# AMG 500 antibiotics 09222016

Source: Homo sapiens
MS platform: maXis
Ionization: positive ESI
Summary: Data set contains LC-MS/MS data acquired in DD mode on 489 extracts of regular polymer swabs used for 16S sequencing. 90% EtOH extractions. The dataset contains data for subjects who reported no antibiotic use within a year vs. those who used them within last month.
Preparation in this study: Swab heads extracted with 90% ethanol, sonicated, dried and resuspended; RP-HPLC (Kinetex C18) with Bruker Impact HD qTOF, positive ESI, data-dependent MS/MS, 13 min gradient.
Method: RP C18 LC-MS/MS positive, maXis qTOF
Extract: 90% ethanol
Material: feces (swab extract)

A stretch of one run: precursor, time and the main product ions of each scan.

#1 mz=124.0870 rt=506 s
mz,intensity
123.0889,136
124.0878,999
124.3049,37

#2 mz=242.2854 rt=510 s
mz,intensity
85.1027,175
109.1027,110
201.8646,122
242.2821,999

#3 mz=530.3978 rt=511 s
mz,intensity
121.0651,38
136.0887,39
137.0948,51
164.0842,158
165.0908,501
166.0949,48
205.1225,27
265.1066,65
430.3811,999
431.3846,297
432.3888,56

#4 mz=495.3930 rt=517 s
mz,intensity
80.9738,24
83.0933,28
85.1033,28
87.0455,23
95.0849,25
98.9844,999
116.9938,195
121.1005,23
136.0421,30
140.0116,56
147.0807,27
152.9988,25
163.1117,22
174.1367,22
183.1154,35
212.2331,22
262.1329,23
267.1725,100
285.1885,27
395.3236,25
435.3654,32
439.4317,28
462.4026,22
483.5473,24
493.4625,21

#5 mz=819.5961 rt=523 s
mz,intensity
77.0108,29
85.1012,53
89.0584,44
98.9862,28
115.0774,53
115.1134,35
117.0916,30
133.0836,64
135.1142,31
173.1523,33
184.0758,27
187.1460,35
228.1598,28
233.1772,69
256.2349,25
283.2633,73
297.2345,42
309.2746,37
311.2945,999
312.2953,200
313.2965,43
341.2094,34
355.3199,33
383.3381,26
399.3553,54
436.2513,42
443.3681,63
467.3867,25
517.3245,25
569.3943,28
815.6183,133
816.6228,153
817.5481,39
817.5956,36
817.6407,27
819.5927,141

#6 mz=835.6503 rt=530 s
mz,intensity
85.1059,24
97.0672,33
113.0002,53
117.0920,37
161.1160,25
177.1124,38
183.2124,61
194.1994,24
197.1564,36
199.1697,941
200.1728,117
209.1723,26
216.1796,42
227.2015,708
228.2046,85
242.9176,24
255.2323,696
256.2336,115
283.2625,999
284.2676,146
285.2731,27
311.2933,734
312.2973,218
313.2599,34
313.2906,30
315.2461,32
325.7236,25
385.3414,61
386.3555,65
398.3548,31
415.3382,32
421.1513,27
443.3876,37
444.3786,26
831.6115,27
832.6431,47

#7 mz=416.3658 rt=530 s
mz,intensity
81.0729,21
107.0505,27
109.1008,41
122.0741,40
123.0803,80
128.0662,24
135.0819,25
145.1069,21
149.0964,26
150.0657,108
151.0751,999
152.0801,149
153.0818,32
158.0991,27
163.0743,22
176.0835,39
177.0889,58
191.1041,64
219.1378,22
219.2097,26
244.1821,22
379.3879,27
414.3807,21
416.3659,485

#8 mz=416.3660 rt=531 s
mz,intensity
83.0868,15
95.0867,33
122.0712,47
123.0806,69
135.0809,18
150.0672,129
151.0759,755
152.0815,54
162.0701,16
163.1107,17
165.0883,19
177.0910,111
191.1071,132
192.1135,18
205.1223,53
219.1313,15
414.3797,22
416.3654,999

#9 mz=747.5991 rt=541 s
mz,intensity
81.0292,38
89.0616,31
95.0856,54
99.0805,52
109.1017,38
127.1493,39
131.0856,34
139.0402,29
145.0713,32
156.1051,67
159.9901,56
174.9817,36
191.0984,30
197.1310,34
199.1696,880
200.1758,110
227.2010,684
228.2054,115
244.9406,33
255.2325,423
256.2391,109
264.2706,44
271.2255,33
283.2650,716
284.2698,86
311.2570,50
311.2962,999
312.2987,352
411.2747,40
412.2741,49
435.3793,30
577.5309,40
601.7352,35
701.4890,33
743.6287,34
744.5989,56

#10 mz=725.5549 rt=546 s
mz,intensity
79.0593,7
81.0695,9
99.0807,8
117.0828,9
125.1300,7
133.0980,8
135.1192,9
138.0657,8
179.0877,9
214.1412,8
217.2005,9
227.2060,18
229.2203,9
255.2253,15
281.2760,9
283.2612,8
308.3011,15
310.2722,8
311.2964,256
312.2992,53
316.2265,11
324.3255,9
335.1649,16
339.3398,12
348.3001,8
423.4141,8
433.2453,7
526.3701,11
570.3066,8
589.2883,10
601.4531,21
602.4645,8
663.4512,12
675.2045,9
691.6896,9
725.5570,999

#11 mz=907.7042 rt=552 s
mz,intensity
109.1006,21
227.1982,129
255.2323,999
256.2369,166
257.2368,36
283.2625,880
284.2679,166
285.2702,24
299.2581,25
311.2943,322
312.3004,65
904.7773,302
905.7923,110

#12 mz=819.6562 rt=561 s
mz,intensity
227.1997,101
255.2317,999
256.2328,115
283.2625,905
284.2655,164
299.2589,33
311.2921,93
312.2937,35

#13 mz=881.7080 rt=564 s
mz,intensity
103.0789,21
134.0902,12
149.0236,14
227.1973,33
227.2341,14
255.2297,29
269.2391,20
271.2550,15
283.2626,125
284.2633,53
285.0258,14
311.2940,146
312.2959,38
313.1666,13
313.3084,12
356.2638,14
375.1959,16
387.3058,13
392.1894,13
415.3312,17
481.2539,16
489.4099,17
504.2314,11
582.3877,11
582.8793,15
594.3924,14
597.4195,14
609.2779,13
669.6477,17
723.4949,12
863.6477,12
871.6948,12
877.7431,37
879.5603,17
879.6130,41
881.7073,999

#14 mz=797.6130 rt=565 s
mz,intensity
255.2301,25
256.2434,9
283.2632,29
284.2640,9
711.1711,5
793.5359,9
793.6611,10
794.6783,8
795.4938,6
797.6085,999

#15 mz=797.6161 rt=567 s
mz,intensity
86.1058,8
228.2140,9
250.0738,8
255.2264,11
283.2616,25
284.2708,15
285.2662,16
327.1746,7
346.2428,6
521.4238,6
536.3674,6
541.3756,6
551.3927,7
713.3960,7
767.3064,6
772.0093,10
775.6317,7
782.9957,6
793.4991,8
793.6686,7
794.6365,6
795.3782,8
795.5616,9
797.6137,999

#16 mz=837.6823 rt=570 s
mz,intensity
181.0875,6
255.2292,7
283.2641,10
284.2587,5
311.2901,18
312.3032,18
313.3029,8
393.3052,6
553.3505,5
553.4066,9
555.3488,5
706.6702,6
721.8637,5
741.4046,6
772.7096,6
833.7138,6
837.6814,999

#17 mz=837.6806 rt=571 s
mz,intensity
311.2921,16
312.2978,10
553.4097,6
833.7269,7
837.6795,999

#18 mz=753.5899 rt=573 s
mz,intensity
156.1047,7
201.9757,5
233.1513,5
236.1564,6
255.2302,6
283.2583,14
432.9097,6
464.8932,5
711.9641,7
737.7814,6
751.4862,8
751.6267,5
751.9392,5
753.5878,999

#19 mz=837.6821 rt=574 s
mz,intensity
269.2401,6
311.2976,14
312.2993,33
553.3972,6
833.7241,8
837.6818,999

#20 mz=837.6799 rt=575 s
mz,intensity
298.2642,5
311.2934,41
312.2960,15
553.4202,7
834.7310,6
834.7869,5
837.6814,999

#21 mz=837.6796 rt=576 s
mz,intensity
255.2306,6
269.2502,10
311.2965,9
312.3008,11
554.4036,9
737.3030,6
837.6815,999

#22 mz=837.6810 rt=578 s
mz,intensity
95.0842,8
137.1269,7
194.2034,6
264.2991,8
283.2660,8
311.2927,5
312.3041,33
313.3035,10
320.0674,5
512.1746,9
553.3997,14
554.4280,5
705.3083,10
830.0137,7
833.5974,9
833.6432,16
833.7150,8
834.6864,7
835.6290,5
837.6817,999

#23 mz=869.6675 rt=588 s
mz,intensity
255.2368,10
283.2623,47
284.2654,31
406.2137,6
417.2035,6
430.1837,6
432.1909,9
433.2396,16
444.1933,7
446.1859,6
447.2085,5
459.2234,18
460.2199,13
461.2332,10
506.2195,5
520.2386,7
533.2079,7
533.2539,43
534.2480,15
592.2715,28
593.2741,85
594.2842,12
595.2793,10
613.4298,14
641.4518,6
739.7029,6
865.7192,15
866.7327,10
867.6936,6
869.6682,999

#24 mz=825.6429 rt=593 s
mz,intensity
116.0822,7
193.0946,6
284.2679,29
329.1606,6
520.2838,7
569.4157,10
615.4109,7
724.3273,7
725.0262,8
752.2128,8
789.1489,5
806.7069,9
821.6596,9
822.6178,7
822.7023,5
823.5268,7
823.6916,5
825.6416,999

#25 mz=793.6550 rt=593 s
mz,intensity
175.1420,15
183.0613,9
311.2884,11
312.2962,19
457.7506,13
551.4238,13
671.3373,12
713.4215,9
715.7105,9
745.5219,11
747.4835,8
748.4426,8
750.1815,17
775.7980,8
777.1533,8
785.0027,7
789.6919,11
791.4647,11
791.5089,14
791.5597,16
793.6514,999

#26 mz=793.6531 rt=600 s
mz,intensity
175.1308,5
311.2947,16
312.2981,15
509.3838,6
791.5482,7
793.6528,999

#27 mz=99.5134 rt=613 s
mz,intensity
74.9378,112
87.0025,50
94.0007,191
96.0085,179
97.0099,999
97.0554,46

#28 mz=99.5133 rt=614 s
mz,intensity
74.9401,65
78.9990,127
88.0049,537
97.0112,999
98.0032,138

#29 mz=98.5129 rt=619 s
mz,intensity
77.0025,76
86.0065,132
87.0048,999
88.0029,101
88.0240,67
96.0097,332
97.0099,488

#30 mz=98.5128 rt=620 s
mz,intensity
78.0010,93
86.0078,310
87.0048,950
88.9533,76
90.9464,82
95.0108,68
95.0307,114
96.0087,999
96.0322,46
97.0100,534
